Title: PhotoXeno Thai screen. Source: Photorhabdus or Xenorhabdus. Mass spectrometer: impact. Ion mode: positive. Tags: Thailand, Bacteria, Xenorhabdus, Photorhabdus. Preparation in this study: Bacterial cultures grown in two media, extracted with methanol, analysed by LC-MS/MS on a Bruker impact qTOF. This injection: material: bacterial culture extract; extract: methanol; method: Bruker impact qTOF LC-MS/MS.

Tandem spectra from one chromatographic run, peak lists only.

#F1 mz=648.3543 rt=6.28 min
STRONG, over 50%: m/z 133.085	648.362
MEDIUM, 15 to 50%: m/z 102.066	124.080	155.099	177.112	221.138
WEAK, up to 15%: m/z 113.059	117.089	131.049	131.070	134.089	144.076	146.093	166.090	188.103	199.125	210.117	243.151	265.165	350.023	351.029	368.034	369.039	498.076	499.079	645.884	646.383

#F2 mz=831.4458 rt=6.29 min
STRONG, over 50%: m/z 133.085	831.454
MEDIUM, 15 to 50%: m/z 177.112
WEAK, up to 15%: m/z 95.048	99.042	113.059	131.069	134.089	155.070	175.097	195.122	199.096	221.139	228.131	265.164	283.178	287.149	309.191	327.199	331.177	371.226	375.200	393.209	415.256	459.279	820.462	828.979	829.481

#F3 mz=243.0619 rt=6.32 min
STRONG, over 50%: m/z 103.053	105.068	240.102
MEDIUM, 15 to 50%: m/z 98.059	110.059	120.079	131.048	150.985	152.061	154.072	187.006	241.104
WEAK, up to 15%: m/z 107.073	113.963	131.960	132.972	141.068	143.020	155.077	160.981	166.998	173.056	176.998	179.153	205.017	211.064	215.038	239.094

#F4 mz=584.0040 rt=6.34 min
STRONG, over 50%: m/z 133.085
MEDIUM, 15 to 50%: m/z 177.113
WEAK, up to 15%: m/z 95.047	99.044	113.059	117.090	124.080	131.070	134.089	155.070	155.099	157.085	175.097	178.115	195.123	199.125	221.139	239.149	265.166	283.176	309.190	327.201	371.228	415.254	459.280	503.304	547.333	584.007

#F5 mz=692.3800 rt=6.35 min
STRONG, over 50%: m/z 692.388
WEAK, up to 15%: m/z 102.065	117.090	124.079	131.069	133.085	144.076	166.090	167.093	177.112	178.115	188.104	199.125	210.116	221.139	232.129	254.143	265.164	276.155	298.168	419.229	441.303	681.401	681.898	682.403	689.375	689.909	690.411

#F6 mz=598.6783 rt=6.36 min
STRONG, over 50%: m/z 133.085
MEDIUM, 15 to 50%: m/z 177.112
WEAK, up to 15%: m/z 113.059	131.070	134.089	155.070	155.098	173.081	175.097	178.115	188.104	195.123	217.107	221.139	239.149	259.108	265.164	283.176	327.202	365.171	371.228	375.200	415.253	493.219	503.307	525.291	581.270	598.674

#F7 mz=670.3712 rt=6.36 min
STRONG, over 50%: m/z 133.085	177.112
MEDIUM, 15 to 50%: m/z 102.066	124.079	155.099	199.125	221.139	243.152	670.376
WEAK, up to 15%: m/z 117.090	131.069	134.088	146.093	164.103	168.109	175.097	178.115	185.162	188.104	190.121	203.127	213.161	265.165	287.178	288.183	309.193	449.202	519.131

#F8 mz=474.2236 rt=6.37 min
STRONG, over 50%: m/z 111.042	133.086	173.081	259.172
MEDIUM, 15 to 50%: m/z 101.058	102.067	124.080	129.054	144.077	155.070	155.098	157.064	166.091	177.112	188.102	217.108	227.127	256.132	333.208	449.196
WEAK, up to 15%: m/z 129.103	173.062	201.055	210.115	221.135	258.144	413.177	461.243

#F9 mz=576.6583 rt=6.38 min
STRONG, over 50%: m/z 133.085	320.188
MEDIUM, 15 to 50%: m/z 177.113	283.176	574.306
WEAK, up to 15%: m/z 117.090	122.065	131.069	147.078	155.070	166.091	188.103	199.126	210.115	221.138	259.097	321.190	322.183	326.207	327.203	402.156	415.254	459.281	479.919	485.199	504.163	575.011	576.662

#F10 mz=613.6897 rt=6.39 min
STRONG, over 50%: m/z 133.085
MEDIUM, 15 to 50%: m/z 177.112
WEAK, up to 15%: m/z 102.066	113.059	131.070	134.089	155.070	157.085	175.097	188.102	199.126	201.113	219.124	221.139	239.150	243.121	243.150	265.164	309.187	325.174	331.177	365.171	415.253	459.280	581.270	599.282	611.692	613.689

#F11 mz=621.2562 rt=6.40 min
STRONG, over 50%: m/z 621.263
WEAK, up to 15%: m/z 99.043	102.066	133.061	133.085	166.090	177.111	231.141	250.144	256.174	257.160	274.184	275.186	302.180	303.163	320.189	321.191	387.153	448.211	449.197	475.206	481.258	488.189	489.217	490.179	515.198	516.200	525.294

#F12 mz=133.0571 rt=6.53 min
STRONG, over 50%: m/z 103.053
MEDIUM, 15 to 50%: m/z 105.043	105.069	115.054
WEAK, up to 15%: m/z 95.048	99.998	102.043	104.056	105.109	106.132	107.048	113.039	118.041	121.049	131.116

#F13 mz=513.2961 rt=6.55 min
STRONG, over 50%: m/z 133.085	177.112
MEDIUM, 15 to 50%: m/z 102.066	124.080	144.076	146.093	155.099	166.089	188.104	199.126	210.116	221.139	232.129	254.144	513.294
WEAK, up to 15%: m/z 103.038	134.089	168.106	189.105	212.133	243.150	265.165	276.155	287.167	301.843	309.191	331.196	511.650

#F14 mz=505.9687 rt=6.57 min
STRONG, over 50%: m/z 133.085	177.112
MEDIUM, 15 to 50%: m/z 102.066	124.080	146.092	155.098	199.126	221.138
WEAK, up to 15%: m/z 111.072	117.089	134.088	144.077	156.101	168.106	175.099	178.117	190.120	200.128	212.135	232.131	243.151	265.165	350.663	372.063	384.234	502.364	503.217	504.293

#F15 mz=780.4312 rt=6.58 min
STRONG, over 50%: m/z 133.085
MEDIUM, 15 to 50%: m/z 124.080	146.093	155.099	177.112	221.139	449.192	467.205	489.183	780.440
WEAK, up to 15%: m/z 102.066	113.059	117.091	131.069	134.089	168.106	175.096	199.126	219.122	243.152	265.164	309.193	315.085	318.127	450.195	468.207	486.180	490.183

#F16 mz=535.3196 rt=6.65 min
STRONG, over 50%: m/z 133.085	177.112
MEDIUM, 15 to 50%: m/z 102.066	124.080	146.094	155.099	199.126	221.138	243.151
WEAK, up to 15%: m/z 103.039	131.070	134.088	136.061	145.072	157.064	166.090	168.108	178.117	188.103	219.119	222.141	265.163	309.190	348.070	390.157	473.152	533.208	533.267

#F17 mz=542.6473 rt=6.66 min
STRONG, over 50%: m/z 133.086	177.112
MEDIUM, 15 to 50%: m/z 102.065	123.060	124.080	134.087	144.077	145.072	155.098	166.090	188.103	199.126	221.140	232.129	245.138	265.164	539.274
WEAK, up to 15%: m/z 103.038	131.070	146.092	157.064	167.086	210.118	227.127	255.141	263.146	287.176	348.069

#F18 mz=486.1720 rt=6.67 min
STRONG, over 50%: m/z 349.204
MEDIUM, 15 to 50%: m/z 275.168	293.178	429.172
WEAK, up to 15%: m/z 97.100	111.116	130.049	133.085	144.075	166.088	167.179	188.104	198.053	216.064	276.171	318.210	330.131	348.072	349.069	350.207	430.175	472.211	483.014

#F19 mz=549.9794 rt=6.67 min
STRONG, over 50%: m/z 133.085	177.112
MEDIUM, 15 to 50%: m/z 102.067	124.080	146.093	155.098	199.125	221.138	243.151	265.164
WEAK, up to 15%: m/z 111.072	117.090	123.060	131.069	142.091	144.076	145.071	164.105	166.091	168.107	175.097	178.114	188.100	189.100	212.132	232.130	309.192	547.308

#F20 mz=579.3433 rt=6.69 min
STRONG, over 50%: m/z 133.085	177.112
MEDIUM, 15 to 50%: m/z 102.066	124.080	146.093	155.099	199.126	221.139	243.152
WEAK, up to 15%: m/z 111.072	117.090	131.069	134.089	144.076	166.091	168.107	175.096	178.116	188.103	190.120	210.116	232.130	254.143	265.165	276.156	287.177	309.192	353.217

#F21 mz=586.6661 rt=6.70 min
STRONG, over 50%: m/z 133.085	166.090	177.112	586.660
MEDIUM, 15 to 50%: m/z 102.066	124.080	144.076	146.093	155.098	188.103	199.126	210.116	221.138	232.130	254.143
WEAK, up to 15%: m/z 117.090	131.070	134.088	168.107	175.097	190.120	243.151	265.164	276.156	298.170	326.207	331.194	585.004

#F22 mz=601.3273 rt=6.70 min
STRONG, over 50%: m/z 601.335
MEDIUM, 15 to 50%: m/z 133.085	144.076	166.090	177.112	188.103
WEAK, up to 15%: m/z 102.066	117.089	124.080	131.070	146.093	155.099	168.108	191.769	199.125	210.117	221.138	232.130	235.793	243.151	254.142	265.164	276.156	298.169	594.008	594.343	599.330	599.680

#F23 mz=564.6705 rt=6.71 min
STRONG, over 50%: m/z 133.085	177.112
MEDIUM, 15 to 50%: m/z 102.067	124.080	146.094	155.099	199.126	221.138	243.152	265.165
WEAK, up to 15%: m/z 117.090	123.059	131.069	134.089	144.076	167.086	168.106	175.097	178.118	188.107	190.121	232.129	282.111	287.180	309.190	327.202	353.215	441.268

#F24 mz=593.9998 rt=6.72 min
STRONG, over 50%: m/z 133.085	177.112
MEDIUM, 15 to 50%: m/z 102.066	124.080	146.093	155.099	199.125	221.139	243.151	265.164
WEAK, up to 15%: m/z 111.071	117.090	131.070	134.089	144.077	166.090	168.107	175.096	178.115	188.103	190.120	210.116	219.123	232.129	235.793	254.142	287.178	309.191

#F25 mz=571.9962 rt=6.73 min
STRONG, over 50%: m/z 133.085	177.112	221.138
MEDIUM, 15 to 50%: m/z 102.067	123.060	124.080	144.076	157.063	166.092	167.087	188.104	199.124	232.129	254.141	265.165	282.109
WEAK, up to 15%: m/z 131.070	134.090	146.094	155.099	168.106	178.115	189.100	210.113	435.246	553.186	570.211	570.269

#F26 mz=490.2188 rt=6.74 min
STRONG, over 50%: m/z 155.086	183.081
MEDIUM, 15 to 50%: m/z 102.066	124.080	133.085	157.065	177.113	275.168	341.689	342.190	349.206
WEAK, up to 15%: m/z 97.098	120.083	157.083	165.070	173.060	174.076	185.128	185.164	187.094	273.190	305.695	330.129	350.201	350.704	427.189	477.231	488.210

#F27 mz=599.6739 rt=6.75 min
STRONG, over 50%: m/z 133.085	177.112
MEDIUM, 15 to 50%: m/z 102.066	124.079	144.076	146.093	155.099	166.090	188.104	210.116	221.138	232.130
WEAK, up to 15%: m/z 111.073	117.090	131.070	134.089	168.107	175.096	178.116	199.125	243.152	254.142	265.164	276.154	287.170	301.844	309.192	331.191

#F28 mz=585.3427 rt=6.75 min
STRONG, over 50%: m/z 133.085	177.112	326.157
MEDIUM, 15 to 50%: m/z 102.067	104.053	124.080	131.048	144.076	146.093	155.098	166.089	188.103	199.126	210.116	221.139	232.130	265.165	280.100	281.101	302.083	304.176
WEAK, up to 15%: m/z 131.070	134.046	134.088	145.073	286.165	287.168	325.173

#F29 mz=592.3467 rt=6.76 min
STRONG, over 50%: m/z 133.085	177.112
MEDIUM, 15 to 50%: m/z 102.066	124.080	146.093	155.099	199.125	221.138	243.152	326.157
WEAK, up to 15%: m/z 111.071	117.090	131.069	134.088	166.090	168.107	175.097	178.116	188.103	190.121	212.134	232.129	265.165	287.178	309.191	315.124	327.161	397.242

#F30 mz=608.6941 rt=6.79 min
STRONG, over 50%: m/z 133.085	177.112	221.138	326.158
MEDIUM, 15 to 50%: m/z 102.067	124.080	146.094	155.098	199.125	243.152	265.165	304.176
WEAK, up to 15%: m/z 117.091	131.070	134.043	134.088	144.076	168.107	175.096	178.115	190.120	212.133	287.177	302.084	305.178	309.191	327.162	346.126
